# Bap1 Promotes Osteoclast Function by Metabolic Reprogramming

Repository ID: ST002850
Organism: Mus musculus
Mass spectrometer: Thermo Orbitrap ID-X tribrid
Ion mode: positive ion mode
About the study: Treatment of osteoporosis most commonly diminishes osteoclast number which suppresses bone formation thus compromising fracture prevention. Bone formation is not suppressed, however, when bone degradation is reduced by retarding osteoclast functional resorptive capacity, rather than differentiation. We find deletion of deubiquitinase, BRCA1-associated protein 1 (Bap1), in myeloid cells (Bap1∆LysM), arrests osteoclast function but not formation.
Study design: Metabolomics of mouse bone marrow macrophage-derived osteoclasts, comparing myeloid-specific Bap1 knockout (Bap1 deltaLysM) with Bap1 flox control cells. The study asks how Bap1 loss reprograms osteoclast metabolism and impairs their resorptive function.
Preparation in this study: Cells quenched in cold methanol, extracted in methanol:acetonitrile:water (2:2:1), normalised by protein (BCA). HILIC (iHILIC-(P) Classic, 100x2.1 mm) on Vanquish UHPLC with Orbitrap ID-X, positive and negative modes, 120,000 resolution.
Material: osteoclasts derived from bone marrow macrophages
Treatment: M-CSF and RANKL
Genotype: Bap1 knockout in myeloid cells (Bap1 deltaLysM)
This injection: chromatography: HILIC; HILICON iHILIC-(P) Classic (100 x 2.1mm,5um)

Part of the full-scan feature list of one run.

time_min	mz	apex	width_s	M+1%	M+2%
1.22	502.293	1.1e7	8	25	4
1.22	193.143	9.8e6	8	8	-
1.22	703.575	1.7e6	8	55	12
1.22	480.309	1.5e6	8	23	-
1.22	701.559	1.2e6	8	37	-
1.22	482.324	1.1e6	17	24	-
1.22	432.280	1.0e6	8	20	-
1.22	476.307	9.9e5	7	25	-
1.22	572.335	8.8e5	8	33	-
1.22	210.170	6.5e5	8	-	-
1.22	209.138	4.5e5	7	-	-
1.22	288.290	4.3e5	8	-	-
1.22	675.544	4.2e5	10	-	-
1.22	504.309	3.9e5	8	46	-
1.22	175.133	3.1e5	8	-	-
1.22	460.382	3.0e5	7	-	-
1.22	352.233	2.3e5	7	-	-
1.22	689.560	2.2e5	12	45	-
1.22	594.377	2.1e5	13	-	-
1.22	560.322	2.0e5	7	-	-
1.22	237.123	1.8e5	7	-	-
1.25	290.269	2.0e6	7	16	-
1.25	117.091	1.2e6	8	-	-
1.25	454.293	1.2e6	8	18	-
1.25	344.228	1.2e6	8	-	-
1.25	334.295	1.2e6	8	-	-
1.25	388.254	9.8e5	7	19	-
1.25	428.374	7.4e5	7	-	-
1.25	438.298	6.7e5	8	27	-
1.25	500.277	5.7e5	10	-	-
1.25	416.356	3.0e5	7	-	-
1.25	478.293	3.0e5	8	-	-
1.25	524.335	2.9e5	7	-	-
1.28	426.358	1.9e6	7	28	-
1.28	283.175	1.7e6	7	-	-
1.28	300.202	1.4e6	7	16	-
1.28	156.138	4.7e5	7	-	-
1.28	550.387	3.5e5	7	-	-
1.28	538.387	3.4e5	7	-	-
1.28	378.321	3.1e5	8	-	-
1.28	552.403	2.5e5	5	-	-
1.28	383.229	2.3e5	10	-	-
1.28	424.342	1.9e5	7	-	-
1.28	452.277	1.9e5	8	-	-
1.30	524.371	2.0e7	7	29	5
1.30	522.356	7.0e6	8	28	-
1.30	544.340	4.7e6	7	30	-
1.30	400.342	4.2e6	7	23	-
1.30	256.175	1.6e6	7	-	-
1.30	570.356	1.3e6	8	28	-
1.30	568.340	9.7e5	7	31	-
1.30	240.152	8.8e5	7	-	-
1.30	480.345	6.8e5	8	-	-
1.30	546.356	5.5e5	7	33	-
1.30	398.327	4.8e5	7	-	-
1.30	230.248	4.4e5	7	-	-
1.30	329.316	2.8e5	7	-	-
1.30	146.027	2.8e5	7	-	-
1.30	356.352	1.8e5	7	-	-
1.33	496.340	2.0e7	8	26	4
1.33	510.356	1.2e6	8	31	-
1.33	100.076	1.0e6	8	-	-
1.33	520.340	6.7e5	8	-	-
1.33	508.376	5.0e5	8	39	-
1.33	330.337	3.5e5	7	-	-
1.33	508.340	2.9e5	7	-	-
1.33	510.392	2.3e5	7	-	-
1.36	195.123	3.1e7	7	8	-
1.36	494.324	1.5e6	8	33	-
1.36	212.149	7.1e5	7	-	-
1.36	301.285	7.1e5	7	-	-
1.36	482.361	6.9e5	12	-	-
1.36	372.311	6.9e5	7	-	-
1.36	133.086	6.8e5	10	-	-
1.36	280.129	3.2e5	10	-	-
1.36	346.332	2.9e5	10	-	-
1.36	177.112	2.8e5	8	-	-
1.36	290.171	1.7e5	15	-	-
1.39	362.327	4.8e7	7	21	2
1.39	406.353	1.1e7	7	23	-
1.39	450.379	2.1e6	7	26	-
1.39	468.308	1.5e6	7	-	-
1.39	494.405	6.5e5	7	-	-
1.39	740.430	3.7e5	8	-	-
1.39	363.324	3.2e5	7	-	-
1.39	343.296	2.6e5	7	-	-
1.42	318.300	2.1e8	7	18	2
1.42	151.096	4.8e6	12	-	-
1.42	319.299	1.1e6	7	-	-
1.42	173.479	1.1e6	8	-	-
1.42	302.305	9.7e5	8	-	-
1.42	444.236	5.6e5	5	-	-
1.42	402.235	4.3e5	10	-	-
1.42	79.575	4.1e5	7	-	-
1.42	79.575	4.0e5	7	-	-
1.42	344.297	3.9e5	7	-	-
1.42	138.091	3.4e5	8	-	-
1.42	577.299	3.4e5	7	-	-
1.42	256.264	3.4e5	8	-	-
1.42	331.198	2.4e5	8	-	-
1.42	357.213	2.2e5	8	-	-
1.42	274.176	1.7e5	10	-	-
1.45	89.060	1.0e6	12	-	-
1.45	443.233	9.8e5	8	-	-
1.45	318.289	8.7e5	10	-	-
1.45	421.208	8.4e5	5	-	-
1.45	274.283	7.6e5	7	-	-
1.45	173.477	5.1e5	12	-	-
1.45	318.315	4.7e5	7	-	-
1.45	168.123	4.2e5	9	-	-
1.45	288.290	3.1e5	8	-	-
1.45	182.092	2.4e5	5	-	-
1.45	454.266	1.8e5	10	-	-
1.47	274.274	1.6e8	7	17	1
1.47	220.118	4.3e6	5	-	-
1.47	300.290	6.3e5	7	-	-
1.47	282.279	3.1e5	5	-	-
1.47	202.180	1.7e5	15	-	-
1.50	353.116	3.8e6	7	-	-
1.50	124.087	3.3e5	21	-	-
1.50	309.127	2.2e5	5	-	-
1.53	212.095	5.7e5	17	-	-
1.56	246.243	6.7e5	12	15	-
1.56	150.055	3.6e5	16	10	-
1.59	298.097	2.4e6	18	12	4
1.59	98.071	3.1e5	9	-	-
1.59	130.086	2.8e5	5	8	-
1.59	136.062	2.5e5	18	-	-
1.59	144.982	2.4e5	14	-	-
1.62	123.055	3.7e6	9	5	-
1.62	168.066	5.6e5	14	9	-
1.65	130.086	4.4e5	11	5	-
1.65	161.092	1.7e5	14	-	-
1.71	220.118	1.7e6	12	-	-
1.71	212.095	6.1e5	14	-	-
1.77	92.037	8.7e5	33	-	-
1.77	198.087	2.9e5	11	-	-
1.80	218.211	3.8e5	12	12	-
1.88	353.117	1.7e6	23	17	4
1.88	198.087	4.2e5	11	9	-
1.88	407.193	2.4e5	18	26	-
1.91	212.095	7.0e5	14	-	-
1.91	171.043	2.1e5	14	-	-
1.91	124.087	2.1e5	12	-	-
1.94	303.071	5.1e5	27	11	-
2.00	258.145	2.5e5	18	12	-
2.12	212.095	7.3e5	36	-	-
2.18	604.385	6.2e5	9	36	8
2.18	118.123	4.3e5	11	6	-
2.18	246.170	2.0e5	18	13	-
2.18	244.263	1.8e5	13	19	-
2.18	202.180	1.7e5	18	8	-
2.24	242.284	2.3e5	5	-	-
2.24	171.113	1.8e5	31	-	-
2.27	122.097	3.5e5	11	-	-
2.30	242.284	6.2e5	11	16	-
2.30	124.087	2.5e5	22	-	-
2.45	268.101	2.8e5	18	-	-
2.48	268.104	1.2e7	14	11	-
2.48	269.101	1.9e5	14	9	-
2.51	232.154	4.8e5	16	12	-
2.54	136.062	3.9e6	14	5	-
2.54	98.071	3.6e5	36	-	-
2.57	114.066	6.4e6	16	4	-
2.57	210.134	1.1e6	11	7	-
2.60	214.253	5.4e5	9	14	-
2.63	114.066	6.3e6	7	4	-
2.63	92.037	7.9e5	14	-	-
2.69	124.087	2.3e5	11	8	-
2.75	137.046	7.7e5	7	4	-
2.75	212.095	6.3e5	20	-	-
2.84	137.046	6.0e5	7	5	-
2.87	92.037	8.8e5	13	-	-
2.90	122.097	3.3e5	22	-	-
2.99	171.149	3.5e5	9	8	-
2.99	98.071	2.9e5	20	-	-
3.05	218.139	3.4e5	16	10	-
3.05	229.155	3.1e5	9	13	-
3.11	604.385	5.3e5	9	42	6
3.11	124.087	2.6e5	36	-	-
3.14	120.081	7.8e5	5	-	-
3.17	212.095	5.7e5	14	-	-
3.17	122.096	4.1e5	20	-	-
3.20	120.081	4.3e6	11	-	-
3.20	166.086	2.5e6	7	15	-
3.20	118.065	2.8e5	7	13	-
3.23	318.300	4.2e5	11	17	-
3.23	144.102	2.6e5	14	6	-
3.29	103.054	6.0e5	7	9	-
3.32	166.086	4.6e6	16	-	-
3.32	212.095	6.5e5	11	-	-
3.32	118.065	5.6e5	14	6	-
3.35	120.081	4.6e6	13	8	-
3.35	103.054	6.6e5	13	8	-
3.38	112.051	1.1e6	13	3	-
3.38	92.037	7.8e5	13	-	-
3.38	124.087	2.4e5	11	-	-
3.47	274.274	2.1e6	11	16	1
3.50	118.086	2.8e6	5	-	-
3.53	360.363	3.9e6	11	27	3
